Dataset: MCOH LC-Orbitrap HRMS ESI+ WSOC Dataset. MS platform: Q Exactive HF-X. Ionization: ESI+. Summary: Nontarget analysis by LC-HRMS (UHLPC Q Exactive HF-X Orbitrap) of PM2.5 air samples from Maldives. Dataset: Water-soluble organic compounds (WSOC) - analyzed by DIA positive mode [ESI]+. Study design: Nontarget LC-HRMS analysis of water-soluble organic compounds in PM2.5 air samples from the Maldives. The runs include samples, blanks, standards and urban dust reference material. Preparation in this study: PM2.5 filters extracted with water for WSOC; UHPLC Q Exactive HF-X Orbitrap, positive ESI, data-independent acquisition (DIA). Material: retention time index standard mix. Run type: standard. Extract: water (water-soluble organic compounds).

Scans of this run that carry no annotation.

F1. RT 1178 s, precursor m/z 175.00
MAJOR (> 25 %): [63.023,65.039,121.029,121.040,135.044,149.023,163.039]
MINOR (≤ 25 %): [50.016,51.023,53.003,53.039,55.055,62.015,62.929,64.031,79.059,92.031,93.038,95.054,105.035,105.046,111.044,122.032,133.029,138.993,140.991,150.027,164.042]

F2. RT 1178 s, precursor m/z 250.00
MAJOR (> 25 %): [57.070,65.039,71.086,81.077,95.090,149.023]
MINOR (≤ 25 %): [53.039,55.055,59.061,67.054,69.070,79.059,83.093,85.108,88.082,91.060,95.054,96.085,97.105,107.087,109.101,113.035,114.091,115.054,121.101,123.117,150.027,227.176]

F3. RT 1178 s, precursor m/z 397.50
MAJOR (> 25 %): [57.070,59.061,71.086,149.023,381.298]
MINOR (≤ 25 %): [55.055,57.034,65.039,67.054,69.070,79.059,81.077,83.093,85.108,89.066,95.090,97.105,109.101,114.091,121.029,121.040,123.117,150.027,167.034,322.249,341.305,342.308,382.301]

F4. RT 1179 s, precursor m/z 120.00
MAJOR (> 25 %): [58.065,59.049,65.039,98.988,100.079]
MINOR (≤ 25 %): [50.016,51.023,53.003,53.039,55.018,55.055,56.050,58.029,59.073,62.929,64.927,67.054,69.034,69.070,70.065,78.999,79.059,81.077,91.059,93.038,95.054,111.044,118.086]

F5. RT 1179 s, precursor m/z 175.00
MAJOR (> 25 %): [63.023,65.039,121.029,121.040,135.044,149.023,163.039]
MINOR (≤ 25 %): [50.016,51.023,53.003,53.039,62.015,62.929,64.031,64.927,79.059,92.031,93.038,95.054,105.035,105.046,111.044,122.032,133.028,138.993,140.991,150.027,164.042]

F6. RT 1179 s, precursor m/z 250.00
MAJOR (> 25 %): [57.070,65.039,71.086,95.090,149.023]
MINOR (≤ 25 %): [53.039,55.055,59.061,67.054,69.070,79.059,81.077,83.093,85.108,88.082,91.059,93.074,95.054,96.085,97.068,97.105,109.101,113.035,114.091,115.054,121.101,150.027,227.175]

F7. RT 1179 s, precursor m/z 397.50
MAJOR (> 25 %): [57.070,59.061,71.086,149.023,381.298]
MINOR (≤ 25 %): [55.055,65.039,67.054,69.070,79.059,81.077,83.093,85.108,89.066,93.038,95.090,96.085,97.105,109.101,114.091,121.029,121.040,150.027,167.034,322.249,341.305,342.309,382.301]

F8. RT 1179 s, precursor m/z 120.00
MAJOR (> 25 %): [58.065,59.049,65.039,100.079]
MINOR (≤ 25 %): [50.016,51.023,53.003,53.039,55.018,55.055,58.029,59.073,60.045,62.929,64.927,67.054,69.034,69.070,70.065,78.999,79.059,81.077,91.060,93.038,95.053,98.988,111.044,118.086]

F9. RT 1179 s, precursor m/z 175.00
MAJOR (> 25 %): [63.023,65.039,121.029,121.040,133.028,135.044,149.023,163.039]
MINOR (≤ 25 %): [50.016,51.023,53.003,53.039,62.015,62.929,64.031,66.042,79.059,92.031,93.038,95.053,105.035,105.046,111.044,122.032,138.993,140.991,150.027,164.042]

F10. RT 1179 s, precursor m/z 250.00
MAJOR (> 25 %): [57.070,65.039,71.086,95.090,149.023]
MINOR (≤ 25 %): [53.039,55.055,59.061,67.054,69.070,79.059,81.077,83.093,85.108,88.082,91.059,93.074,95.054,96.085,97.105,107.087,109.101,113.035,114.091,115.054,121.101,150.027,227.175]

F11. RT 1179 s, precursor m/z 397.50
MAJOR (> 25 %): [57.070,59.061,71.086,149.023,381.298]
MINOR (≤ 25 %): [55.055,57.034,65.039,67.054,69.070,79.059,81.077,83.093,85.108,89.066,93.038,95.090,96.085,97.105,109.101,114.091,121.029,121.040,150.027,167.034,341.305,342.308,382.301]

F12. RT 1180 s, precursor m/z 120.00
MAJOR (> 25 %): [58.065,59.049,65.039,100.079]
MINOR (≤ 25 %): [50.016,51.023,53.003,53.039,55.055,56.050,58.029,59.073,62.929,62.982,67.054,69.034,69.070,70.065,78.999,79.059,81.077,91.060,93.038,95.054,98.988,105.046,111.044,118.086]
